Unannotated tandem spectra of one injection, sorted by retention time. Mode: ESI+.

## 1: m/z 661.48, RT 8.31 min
peak_list = [(375.198, 2), (376.204, 1), (661.481, 100)]

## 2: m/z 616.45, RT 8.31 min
peak_list = [(331.173, 4), (332.177, 1), (616.448, 100)]

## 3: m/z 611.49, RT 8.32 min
peak_list = [(89.060, 14), (133.086, 4), (311.295, 100), (312.298, 38)]

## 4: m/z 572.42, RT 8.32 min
peak_list = [(287.146, 3), (572.422, 100)]

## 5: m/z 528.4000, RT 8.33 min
peak_list = [(243.120, 3), (528.395, 100)]

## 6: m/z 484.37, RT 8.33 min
peak_list = [(64.056, 2), (64.060, 2), (199.094, 2), (484.369, 100)]

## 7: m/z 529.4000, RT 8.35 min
peak_list = [(95.086, 1), (243.121, 1), (529.403, 100)]

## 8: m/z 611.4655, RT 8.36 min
peak_list = [(67.055, 64), (79.055, 44), (81.070, 92), (89.060, 100), (93.070, 62), (95.086, 77), (107.086, 50), (119.086, 47), (311.294, 47), (312.298, 76)]

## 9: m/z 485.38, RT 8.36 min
peak_list = [(57.071, 1), (89.060, 1), (485.379, 100)]

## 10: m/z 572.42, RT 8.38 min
peak_list = [(89.060, 2), (119.086, 1), (133.086, 1), (287.146, 3), (315.193, 1), (572.421, 100)]

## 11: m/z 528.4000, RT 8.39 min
peak_list = [(89.060, 2), (243.120, 3), (528.395, 100)]

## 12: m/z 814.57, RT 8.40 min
peak_list = [(447.216, 4), (461.234, 8), (462.237, 6), (507.278, 9), (508.280, 5), (534.263, 24), (535.270, 100), (536.273, 50), (537.278, 5)]

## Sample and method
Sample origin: Euphorbiaceae
Acquired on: Q-Exactive Plus
Preparation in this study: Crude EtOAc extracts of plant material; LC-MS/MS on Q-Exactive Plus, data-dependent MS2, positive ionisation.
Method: Q-Exactive Plus, ddMS2, positive mode
Extract: ethyl acetate
Setting: New Caledonia
Material: plant crude extract
Data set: New Caledonian Euphorbiaceae part2
